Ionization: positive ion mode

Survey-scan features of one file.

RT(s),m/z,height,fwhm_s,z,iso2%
533,143.963,1.8e1,7,-,-
534,172.000,1.6e1,4,-,-
534,102.015,1.0e1,12,-,-
535,113.018,1.5e1,2,-,-
537,110.020,3.7e1,43,-,-
537,159.973,1.2e1,9,-,-
537,130.014,2.2e1,11,-,-
538,143.967,1.5e1,8,-,-
538,404.221,1.5e1,3,-,-
538,117.967,1.2e1,7,-,-
539,111.520,1.8e1,7,-,-
539,281.109,1.3e1,5,-,-
540,105.074,2.4e1,4,-,-
540,171.995,1.3e1,9,-,-
540,115.969,2.4e1,20,-,-
540,267.130,1.8e1,8,-,-
540,156.973,1.4e1,5,-,-
541,466.226,1.5e1,5,-,-
541,114.974,1.2e1,6,-,-
541,158.009,2.4e1,11,-,-
541,184.987,1.1e1,5,-,-
542,404.211,2.4e1,6,-,-
542,117.935,1.0e1,4,-,-
543,154.992,1.9e1,8,-,-
543,121.066,1.8e1,6,-,-
543,405.224,1.4e1,4,-,-
545,169.981,1.3e1,8,-,-
545,425.140,1.8e1,3,-,-
546,433.250,3.5e1,6,-,-
546,111.523,2.2e1,17,-,-
547,130.015,1.2e1,4,-,-
548,141.962,3.7e1,5,-,-
549,369.170,1.7e1,5,-,-
549,474.260,3.3e1,8,-,-
550,171.991,1.2e1,4,-,-
551,267.128,3.3e1,10,-,-
551,405.202,1.1e1,7,-,-
552,159.967,1.3e1,5,-,-
552,790.394,1.9e1,7,-,-
552,475.266,1.7e1,4,-,-
552,145.939,1.3e1,6,-,-
553,466.231,3.0e1,7,-,-
553,169.985,1.7e1,6,-,-
553,140.997,1.1e1,3,-,-
553,487.119,1.0e1,5,-,-
553,433.244,5.1e1,8,-,-
553,404.210,4.9e1,8,1,-
553,121.068,3.3e1,11,-,-
553,486.103,1.9e1,8,-,-
553,154.994,1.6e1,8,-,-
554,159.973,1.3e1,3,-,-
555,113.018,1.3e1,14,-,-
556,139.993,2.2e1,26,-,-
557,130.012,1.4e1,9,-,-
557,143.965,1.3e1,10,-,-
558,186.961,5.1e1,38,-,-
559,114.971,1.1e1,8,-,-
560,143.967,1.6e1,3,-,-
560,158.004,2.2e1,8,-,-
560,159.975,1.3e1,4,-,-
561,184.986,2.3e1,15,-,-
563,186.964,5.2e1,5,-,-
563,112.519,1.4e1,8,-,-
563,112.962,1.2e1,8,-,-
564,141.961,2.9e1,4,-,-
565,241.892,1.7e1,5,-,-
566,115.969,2.3e1,17,-,-
567,111.520,2.1e1,4,-,-
568,128.954,5.0e1,9,-,-
570,241.893,1.5e1,4,-,-
570,113.019,1.0e1,6,-,-
571,182.990,1.6e1,6,-,-
571,169.981,1.2e1,4,-,-
572,158.006,2.4e1,19,-,-
572,112.965,1.8e1,7,-,-
573,141.964,3.9e1,20,-,-
573,140.998,1.3e1,7,-,-
573,143.962,1.9e1,5,-,-
574,186.964,4.7e1,5,-,-
576,110.020,3.4e1,34,-,-
576,154.996,1.6e1,5,-,-
576,101.074,1.1e1,6,-,-
577,186.965,4.6e1,4,-,-
577,159.968,1.5e1,12,-,-
577,153.990,1.0e1,4,-,-
577,102.093,9.9e0,2,-,-
578,154.992,1.6e1,7,-,-
578,113.018,1.5e1,12,-,-
578,145.940,1.1e1,4,-,-
578,139.989,2.4e1,5,-,-
579,171.998,1.6e1,5,-,-
579,258.893,1.0e1,4,-,-
579,236.948,1.3e1,3,-,-
580,141.002,1.1e1,8,-,-
580,111.522,1.8e1,15,-,-
581,139.992,2.4e1,7,-,-
582,241.894,1.7e1,4,-,-
583,171.997,1.1e1,6,-,-
584,145.932,1.1e1,4,-,-
584,183.088,1.0e1,7,-,-
585,144.984,1.0e1,3,-,-
586,117.965,9.1e0,7,-,-
587,169.986,1.6e1,16,-,-
588,241.894,1.8e1,2,-,-
588,156.967,1.0e1,2,-,-
588,128.955,4.8e1,16,-,-
588,145.935,1.2e1,4,-,-
588,114.971,9.5e0,6,-,-
589,111.986,2.3e1,10,-,-
589,117.960,9.6e0,2,-,-
590,158.007,2.5e1,6,-,-
591,184.987,2.1e1,8,-,-
591,145.931,1.2e1,6,-,-
592,112.519,1.4e1,10,-,-
593,1179.389,1.0e1,12,-,-
594,112.961,1.8e1,2,-,-
595,241.888,1.5e1,9,-,-
595,145.952,1.0e1,5,-,-
595,139.994,2.1e1,4,-,-
595,143.963,1.8e1,5,-,-
595,117.963,1.2e1,3,-,-
596,953.311,9.1e0,8,-,-
596,186.961,4.8e1,23,-,-
597,139.990,2.8e1,8,-,-
597,944.509,9.1e0,8,-,-
597,113.016,1.6e1,7,-,-
598,141.964,4.7e1,16,-,-
598,1179.625,1.0e1,4,-,-
599,115.971,2.4e1,4,-,-
599,184.991,1.9e1,5,-,-
599,172.000,1.7e1,5,-,-
600,158.005,2.0e1,11,-,-
601,128.954,4.8e1,18,-,-
601,155.002,1.8e1,5,-,-
601,130.011,1.4e1,20,-,-
601,346.303,1.4e1,3,-,-
602,159.968,1.1e1,5,-,-
603,111.523,2.1e1,6,-,-
603,112.965,1.2e1,9,-,-
604,130.971,3.9e1,13,-,-
604,112.519,1.5e1,5,-,-
605,141.967,3.8e1,7,-,-
605,337.237,1.2e1,3,-,-
605,141.963,4.1e1,8,-,-
607,110.020,3.6e1,28,-,-
607,346.298,3.2e1,3,-,-
607,186.964,3.5e1,9,-,-
608,186.960,4.5e1,16,-,-
608,140.998,1.3e1,4,-,-
608,731.299,1.8e1,2,-,-
609,360.314,2.9e1,8,-,-
609,337.248,1.5e1,3,-,-
609,498.311,1.0e1,3,-,-
609,191.182,9.1e0,6,-,-
609,182.970,1.7e1,7,1,-
610,111.519,1.9e1,5,-,-
610,446.261,1.0e1,4,-,-
610,115.968,2.4e1,23,-,-
612,730.289,3.6e1,9,-,-
612,143.963,2.1e1,8,-,-
613,695.416,2.1e1,8,-,-
613,297.247,1.0e1,6,-,-
614,699.360,3.0e1,9,-,-
614,404.342,1.3e1,4,-,-
614,390.330,1.2e1,4,-,-
615,128.955,3.8e1,15,-,-
615,141.966,3.2e1,3,-,-
615,112.962,1.2e1,6,-,-
616,346.301,4.7e1,10,-,-
616,354.275,3.0e1,10,-,-
616,477.291,1.5e1,5,-,-
616,569.258,9.1e0,5,-,-
616,114.973,9.1e0,11,-,-
616,135.122,1.4e1,8,-,-
617,158.003,1.7e1,5,-,-
617,159.970,1.1e1,4,-,-
617,659.366,3.4e1,3,-,-
618,169.982,1.7e1,7,-,-
618,130.010,1.3e1,4,-,-
618,366.657,1.1e1,8,-,-
618,113.020,1.0e1,3,-,-
619,335.268,2.5e1,4,-,-
619,571.248,1.8e1,5,-,-
621,141.963,3.5e1,6,-,-
621,101.071,1.3e1,4,-,-
621,112.518,1.4e1,3,-,-
621,366.657,1.1e1,8,-,-
621,452.247,9.1e0,3,-,-
622,367.146,5.2e1,3,-,-
622,111.523,2.1e1,14,-,-
622,143.967,1.7e1,4,-,-
622,191.185,1.6e1,3,-,-
622,492.276,1.1e1,5,-,-
622,100.013,9.1e0,8,-,-
623,110.021,3.7e1,18,-,-
623,390.330,3.1e1,5,-,-
623,346.296,3.4e1,5,-,-
623,154.994,1.7e1,4,-,-
623,141.990,1.2e1,4,-,-
624,366.149,3.8e1,14,-,-
